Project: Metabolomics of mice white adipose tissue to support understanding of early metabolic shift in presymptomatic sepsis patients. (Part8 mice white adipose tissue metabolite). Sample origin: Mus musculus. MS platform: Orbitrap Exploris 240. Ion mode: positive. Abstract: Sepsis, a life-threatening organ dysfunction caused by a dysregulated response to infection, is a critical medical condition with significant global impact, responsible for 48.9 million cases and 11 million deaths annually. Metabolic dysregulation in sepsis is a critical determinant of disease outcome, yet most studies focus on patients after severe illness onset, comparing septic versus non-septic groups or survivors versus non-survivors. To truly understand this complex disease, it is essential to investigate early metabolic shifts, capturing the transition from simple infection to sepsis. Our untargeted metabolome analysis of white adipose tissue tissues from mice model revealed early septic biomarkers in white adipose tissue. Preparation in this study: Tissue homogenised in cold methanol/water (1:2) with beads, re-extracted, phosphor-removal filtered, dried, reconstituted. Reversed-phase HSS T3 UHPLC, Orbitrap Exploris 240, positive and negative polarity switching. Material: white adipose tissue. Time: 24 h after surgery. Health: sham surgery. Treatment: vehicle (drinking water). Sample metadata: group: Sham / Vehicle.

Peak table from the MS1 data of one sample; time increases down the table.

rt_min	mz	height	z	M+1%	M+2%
7.17	81.070	2.8e5	-	-	-
7.17	299.149	1.8e5	-	-	-
7.17	149.023	1.7e5	-	-	-
7.17	135.080	1.3e5	-	-	-
7.17	85.065	9.6e4	-	-	-
7.18	223.130	8.2e5	-	-	-
7.18	321.131	6.3e5	-	-	-
7.18	599.380	5.8e5	2	55	-
7.18	191.104	2.8e5	-	-	-
7.18	163.075	2.3e5	-	-	-
7.18	118.979	1.4e5	-	-	-
7.18	123.055	9.0e4	-	-	-
7.18	239.127	8.4e4	-	-	-
7.18	114.066	7.0e4	-	-	-
7.19	653.344	4.7e5	-	-	-
7.19	823.837	4.1e5	-	-	-
7.19	653.595	4.0e5	-	-	-
7.19	823.637	4.0e5	-	-	-
7.19	824.039	3.8e5	-	-	-
7.19	665.859	3.6e5	-	-	-
7.19	665.608	3.6e5	-	-	-
7.19	736.392	3.4e5	2	81	-
7.19	823.437	2.7e5	-	-	-
7.19	236.907	2.1e5	-	-	-
7.19	308.195	1.9e5	-	-	-
7.19	686.868	1.6e5	-	-	-
7.19	279.159	9.0e4	-	-	-
7.19	128.071	9.0e4	-	-	-
7.19	226.951	7.6e4	-	-	-
7.20	621.394	4.2e5	-	-	-
7.20	843.222	1.9e5	-	-	-
7.20	197.117	1.4e5	-	-	-
7.20	263.889	9.6e4	-	-	-
7.20	233.175	7.7e4	-	-	-
7.21	643.407	4.2e5	-	-	-
7.21	364.223	3.2e5	-	-	-
7.21	99.080	1.4e5	-	-	-
7.21	133.086	1.1e5	-	-	-
7.21	199.169	1.1e5	-	-	-
7.22	756.629	7.9e5	-	-	-
7.22	756.429	6.8e5	-	-	-
7.22	756.829	6.5e5	-	-	-
7.22	273.167	6.2e5	-	-	-
7.22	630.692	4.5e5	-	-	-
7.22	630.525	3.7e5	3	102	-
7.22	756.227	3.6e5	-	-	-
7.22	117.091	3.4e5	-	-	-
7.22	207.159	3.0e5	-	-	-
7.22	665.420	2.8e5	2	84	-
7.22	916.486	2.7e5	-	-	-
7.22	145.101	2.4e5	-	-	-
7.22	945.785	2.4e5	-	-	-
7.22	915.817	2.0e5	1	91	-
7.22	207.099	1.7e5	-	-	-
7.22	175.133	1.5e5	-	-	-
7.22	215.128	1.4e5	-	-	-
7.22	139.112	1.3e5	-	-	-
7.22	121.101	1.2e5	-	-	-
7.22	308.900	1.1e5	-	-	-
7.22	180.102	1.0e5	-	-	-
7.22	257.137	8.3e4	-	-	-
7.23	101.060	3.4e5	-	-	-
7.23	235.154	1.6e5	-	-	-
7.23	371.241	1.3e5	-	-	-
7.23	205.988	1.0e5	-	-	-
7.23	163.112	8.7e4	-	-	-
7.23	253.142	7.6e4	-	-	-
7.24	121.050	4.9e5	-	-	-
7.24	127.015	4.6e5	-	-	-
7.24	362.254	4.2e5	-	-	-
7.24	384.236	2.3e5	-	-	-
7.24	865.196	1.7e5	1	77	-
7.24	131.107	1.5e5	-	-	-
7.24	258.133	1.5e5	-	-	-
7.24	295.211	8.6e4	-	-	-
7.25	865.449	3.1e5	-	-	-
7.27	336.165	4.3e5	-	-	-
7.27	797.165	4.1e5	-	-	-
7.27	633.738	3.9e5	-	-	-
7.27	797.417	3.6e5	-	-	-
7.27	633.538	3.3e5	-	-	-
7.28	88.022	7.9e5	-	-	-
7.28	179.107	6.9e5	-	-	-
7.28	151.112	6.2e5	-	-	-
7.28	179.961	4.7e5	-	-	-
7.28	133.101	4.4e5	-	-	-
7.28	93.070	3.1e5	-	-	-
7.28	181.071	2.1e5	-	-	-
7.28	193.122	1.5e5	-	-	-
7.29	203.128	7.2e5	-	-	-
7.29	189.112	6.8e5	-	-	-
7.29	171.102	6.2e5	-	-	-
7.29	123.117	4.4e5	-	-	-
7.29	202.144	3.8e5	-	-	-
7.29	223.130	3.8e5	-	-	-
7.31	814.103	7.4e5	-	-	-
7.31	751.587	6.4e5	-	-	-
7.31	837.253	3.4e5	-	-	-
7.32	715.073	3.7e5	-	-	-
7.32	837.451	2.9e5	-	-	-
7.33	751.739	6.8e5	-	-	-
7.33	792.816	4.9e5	-	-	-
7.33	195.099	4.6e5	-	-	-
7.33	83.085	4.3e5	-	-	-
7.33	173.117	4.1e5	-	-	-
7.33	109.101	3.9e5	-	-	-
7.36	129.091	7.3e5	-	-	-
7.38	177.127	7.9e5	-	-	-
7.38	186.149	5.2e5	-	-	-
7.38	183.102	2.5e5	-	-	-
7.39	758.002	3.9e5	-	-	-
7.39	85.065	3.8e5	-	-	-
7.39	780.410	2.6e5	-	-	-
7.40	820.191	7.8e5	-	-	-
7.40	201.149	5.9e5	-	-	-
7.40	758.100	5.7e5	-	-	-
7.40	165.127	5.1e5	-	-	-
7.40	818.210	4.0e5	-	-	-
7.41	147.080	5.4e5	-	-	-
7.42	866.455	7.9e5	-	-	-
7.42	804.981	5.4e5	-	-	-
7.42	828.271	3.0e5	-	-	-
7.42	187.133	2.8e5	-	-	-
7.43	709.101	8.2e5	-	-	-
7.43	779.810	7.8e5	-	-	-
7.43	779.711	7.3e5	-	-	-
7.43	709.192	7.0e5	-	-	-
7.43	866.345	6.9e5	-	-	-
7.43	767.027	6.3e5	-	-	-
7.43	758.904	5.6e5	-	-	-
7.43	765.406	5.5e5	-	-	-
7.43	708.920	4.9e5	-	-	-
7.43	779.511	3.1e5	-	-	-
7.44	875.207	8.1e5	-	-	-
7.44	874.954	5.2e5	-	-	-
7.44	796.449	5.2e5	-	-	-
7.44	777.846	4.7e5	-	-	-
7.44	199.180	2.5e5	-	-	-
7.46	607.173	7.7e5	-	-	-
7.46	700.366	7.3e5	-	-	-
7.46	910.258	7.2e5	2	120	-
7.46	700.567	6.3e5	-	-	-
7.46	875.083	6.2e5	2	104	-
7.46	251.185	2.9e5	-	-	-
7.47	791.221	8.0e5	-	-	-
7.47	879.018	7.3e5	-	-	-
7.47	791.118	5.5e5	-	-	-
7.47	719.564	4.8e5	-	-	-
7.48	719.381	6.4e5	-	-	-
7.48	791.422	5.7e5	-	-	-
7.48	792.595	3.8e5	-	-	-
7.50	71.375	8.2e5	-	-	-
7.50	167.107	4.8e5	-	-	-
7.50	90.977	3.6e5	-	-	-
7.50	213.148	3.0e5	-	-	-
7.51	101.060	2.5e5	-	-	-
7.53	293.196	5.9e5	-	-	-
7.55	895.207	3.0e5	-	-	-
7.57	249.112	4.1e5	-	-	-
7.58	197.152	6.8e5	-	-	-
7.58	109.065	6.2e5	-	-	-
7.58	772.768	4.1e5	-	-	-
7.59	236.162	8.0e5	-	-	-
7.59	329.159	4.7e5	-	-	-
7.59	151.112	3.7e5	-	-	-
7.59	179.143	2.6e5	-	-	-
7.60	227.128	2.8e5	-	-	-
7.61	247.130	6.8e5	-	-	-
7.62	216.196	8.0e5	-	-	-
7.62	225.110	4.3e5	-	-	-
7.62	238.179	4.0e5	-	-	-
7.62	217.143	3.5e5	-	-	-
7.63	461.291	6.6e5	-	-	-
7.63	777.484	6.1e5	-	-	-
7.63	919.322	3.8e5	-	-	-
7.63	239.164	1.9e5	-	-	-
7.64	787.919	8.2e5	-	-	-
7.64	527.330	8.0e5	-	-	-
7.64	848.527	7.8e5	-	-	-
7.64	919.154	4.3e5	-	-	-
7.64	788.135	3.7e5	-	-	-
7.64	837.060	3.2e5	-	-	-
7.65	787.846	8.0e5	-	-	-
7.65	848.603	7.9e5	-	-	-
7.65	549.343	7.3e5	-	-	-
7.65	735.459	6.1e5	-	-	-
7.65	787.777	6.0e5	-	-	-
7.65	735.392	5.6e5	-	-	-
7.65	787.706	5.5e5	2	81	-
7.65	571.356	4.6e5	-	-	-
7.65	919.072	4.3e5	-	-	-
7.65	837.214	4.0e5	-	-	-
7.65	836.984	2.7e5	-	-	-
7.65	848.761	2.7e5	-	-	-
7.67	186.149	7.7e5	-	-	-
7.67	241.141	7.6e5	-	-	-
7.67	848.299	7.0e5	-	-	-
7.67	187.133	5.4e5	-	-	-
7.67	201.149	3.7e5	-	-	-
7.67	271.190	2.7e5	-	-	-
7.67	837.367	2.6e5	-	-	-
7.67	824.249	2.6e5	-	-	-
7.67	382.837	2.3e5	-	-	-
7.67	311.183	2.1e5	-	-	-
7.68	315.134	6.9e5	-	-	-
7.68	144.138	6.8e5	-	-	-
7.68	337.116	6.5e5	-	-	-
7.68	711.897	5.0e5	-	-	-
7.68	169.122	3.7e5	-	-	-
7.68	137.096	3.5e5	-	-	-
7.68	173.117	2.3e5	-	-	-
7.68	74.060	2.1e5	-	-	-
7.69	756.928	5.7e5	-	-	-
7.69	649.081	4.4e5	-	-	-
7.69	261.110	4.3e5	-	-	-
7.69	177.127	2.2e5	-	-	-
7.69	117.091	2.0e5	-	-	-
7.69	118.979	1.9e5	-	-	-
7.70	239.128	4.3e5	-	-	-
7.70	314.850	3.3e5	-	-	-
7.70	123.117	2.1e5	-	-	-
7.70	381.298	2.0e5	-	-	-
7.72	257.115	7.9e5	-	-	-
7.72	273.110	5.5e5	-	-	-
7.72	200.164	4.8e5	-	-	-
7.73	529.385	7.7e5	-	-	-
7.73	192.138	5.4e5	-	-	-
7.73	221.117	4.3e5	-	-	-
7.73	249.185	2.6e5	-	-	-
7.73	256.191	2.5e5	-	-	-
7.75	712.383	6.7e5	-	-	-
7.75	199.180	4.6e5	-	-	-
7.75	246.222	3.7e5	-	-	-
7.75	151.148	3.5e5	-	-	-
7.75	133.101	3.4e5	-	-	-
7.77	227.212	8.0e5	-	-	-
7.77	95.085	6.9e5	-	-	-
7.77	890.308	6.6e5	-	-	-
7.77	825.739	5.4e5	-	-	-
7.77	203.086	5.3e5	-	-	-
7.77	97.101	3.7e5	-	-	-
7.78	762.765	8.1e5	2	81	-
7.78	712.314	5.4e5	-	-	-
7.79	823.207	7.5e5	-	-	-
7.79	859.913	7.2e5	-	-	-
7.79	970.696	5.9e5	-	-	-
7.79	798.564	5.7e5	-	-	-
7.79	255.158	5.5e5	-	-	-
7.79	658.286	4.7e5	-	-	-
7.79	971.061	4.6e5	-	-	-
7.79	821.285	4.5e5	-	-	-
7.79	859.450	3.3e5	-	-	-
7.80	798.493	7.9e5	-	-	-
7.80	712.248	6.3e5	-	-	-
7.80	241.178	5.4e5	-	-	-
7.80	195.138	5.2e5	-	-	-
7.80	763.409	4.4e5	-	-	-
7.80	617.356	3.9e5	-	-	-
7.80	217.143	3.5e5	-	-	-
7.80	931.574	3.3e5	-	-	-
7.80	255.195	2.1e5	-	-	-
7.81	859.994	7.1e5	-	-	-
7.81	931.241	7.1e5	-	-	-
7.81	859.764	6.7e5	-	-	-
7.81	346.222	6.5e5	-	-	-
7.81	798.352	6.1e5	-	-	-
7.81	259.131	6.0e5	-	-	-
7.81	798.639	4.6e5	-	-	-
7.81	859.534	3.4e5	-	-	-
7.81	169.086	1.7e5	-	-	-
7.82	219.138	7.7e5	-	-	-
7.82	798.422	7.2e5	-	-	-
7.82	289.141	6.6e5	-	-	-
7.82	191.164	5.7e5	-	-	-
7.82	798.708	4.8e5	-	-	-
7.82	931.159	4.4e5	3	133	-
7.82	175.112	3.2e5	-	-	-
7.82	123.080	2.6e5	-	-	-
7.82	269.174	2.3e5	-	-	-
7.82	450.825	1.7e5	-	-	-
7.83	225.043	7.1e5	-	-	-
7.83	215.164	5.1e5	-	-	-
7.83	931.325	4.8e5	-	-	-
7.83	745.197	4.5e5	-	-	-
7.83	183.138	3.3e5	-	-	-
7.83	217.122	2.6e5	-	-	-
7.83	123.117	2.4e5	-	-	-
7.84	237.157	7.0e5	-	-	-
7.84	241.141	5.5e5	-	-	-
7.84	240.196	5.3e5	-	-	-
7.84	201.148	4.5e5	-	-	-
7.84	798.778	1.9e5	-	-	-
7.84	99.044	1.8e5	-	-	-
7.85	308.170	5.9e5	-	-	-
7.85	237.147	4.3e5	-	-	-
7.85	442.337	3.3e5	-	-	-
7.85	100.076	3.1e5	-	-	-
7.85	137.132	3.0e5	-	-	-
7.85	186.149	1.6e5	-	-	-
7.86	317.243	6.8e5	-	-	-
7.86	102.091	3.5e5	-	-	-
7.87	268.238	2.2e5	-	-	-
7.87	281.174	1.9e5	-	-	-
7.87	90.091	1.4e5	-	-	-
7.89	254.994	5.9e5	-	-	-
7.89	98.984	5.8e5	-	-	-
7.89	350.987	5.7e5	-	-	-
7.89	348.990	5.3e5	-	-	-
7.89	176.989	5.2e5	-	-	-
7.89	325.199	1.8e5	-	-	-
7.89	173.078	1.6e5	-	-	-
7.90	392.228	5.0e5	-	-	-
7.90	226.123	2.6e5	-	-	-
7.90	227.127	1.4e5	-	-	-
7.91	939.646	6.2e5	-	-	-
7.91	939.931	4.9e5	-	-	-
7.91	731.061	4.5e5	-	-	-
7.91	244.206	4.3e5	-	-	-
7.91	824.938	2.6e5	-	-	-
7.91	153.127	1.6e5	-	-	-
7.91	226.141	1.3e5	-	-	-
7.92	822.190	8.1e5	-	-	-
7.92	939.789	6.6e5	-	-	-
7.92	822.440	6.3e5	-	-	-
7.92	939.504	5.8e5	-	-	-
7.92	822.566	5.7e5	-	-	-
7.92	731.171	4.8e5	-	-	-
7.92	940.075	3.7e5	-	-	-
7.92	822.692	3.5e5	-	-	-
7.92	822.816	3.2e5	-	-	-
7.92	822.066	3.2e5	-	-	-
7.92	939.359	2.7e5	-	-	-
7.92	788.420	2.6e5	-	-	-
7.92	253.143	2.3e5	-	-	-
7.92	223.117	2.0e5	-	-	-
7.92	940.220	1.8e5	-	-	-
7.92	207.174	1.6e5	-	-	-
7.93	202.180	7.9e5	-	-	-
7.93	197.154	3.7e5	-	-	-
7.93	210.185	2.8e5	-	-	-
7.93	179.143	1.8e5	-	-	-
7.94	242.211	5.2e5	-	-	-
7.94	266.139	4.7e5	-	-	-
7.94	853.886	4.2e5	-	-	-
7.94	747.150	3.0e5	-	-	-
7.94	853.745	2.9e5	-	-	-
7.94	788.297	1.9e5	-	-	-
7.94	900.764	1.9e5	-	-	-
7.94	248.128	1.8e5	-	-	-
7.94	788.546	1.6e5	-	-	-
7.94	181.159	1.4e5	-	-	-
7.95	854.031	4.0e5	-	-	-
7.95	747.527	2.2e5	-	-	-
7.95	937.018	2.1e5	3	85	-
7.95	183.174	1.8e5	-	-	-
7.95	269.247	1.1e5	-	-	-
7.96	803.159	7.4e5	-	-	-
7.96	803.447	5.0e5	-	-	-
7.96	702.890	4.8e5	-	-	-
7.96	702.764	3.8e5	-	-	-
7.96	936.683	3.5e5	2	67	-
7.96	163.075	2.1e5	-	-	-
7.96	263.164	2.1e5	-	-	-
7.97	803.301	5.9e5	-	-	-
7.97	803.015	5.8e5	-	-	-
7.97	97.101	5.2e5	-	-	-
7.97	802.872	4.1e5	-	-	-
7.97	277.179	3.8e5	-	-	-
7.97	702.639	3.3e5	2	53	-
7.97	396.274	2.9e5	-	-	-
7.97	311.185	2.3e5	-	-	-
7.97	936.518	2.1e5	3	171	-
7.97	317.172	1.6e5	-	-	-
7.97	71.086	1.6e5	-	-	-
7.97	221.117	1.5e5	-	-	-
7.97	161.132	1.2e5	-	-	-
7.97	120.102	1.2e5	-	-	-
7.97	131.961	8.9e4	-	-	-
7.98	309.204	5.2e5	-	-	-
7.98	177.127	5.1e5	-	-	-
7.98	135.080	3.9e5	-	-	-
7.98	205.159	3.4e5	-	-	-
7.98	187.148	3.2e5	-	-	-
7.98	179.107	3.1e5	-	-	-
7.98	145.967	1.6e5	-	-	-
7.98	278.888	1.6e5	-	-	-
8.00	427.317	3.2e5	-	-	-
8.00	223.169	2.8e5	-	-	-
8.00	213.185	2.1e5	-	-	-
8.01	361.327	6.6e5	-	-	-
8.01	213.148	3.2e5	-	-	-
8.01	340.348	3.0e5	-	-	-
8.01	240.196	2.2e5	-	-	-
8.01	277.201	2.0e5	-	-	-
8.02	228.269	6.9e5	-	-	-
8.02	376.298	5.6e5	-	-	-
8.02	267.195	3.1e5	-	-	-
8.02	285.206	3.1e5	-	-	-
8.02	181.122	2.8e5	-	-	-
8.02	307.188	2.4e5	-	-	-
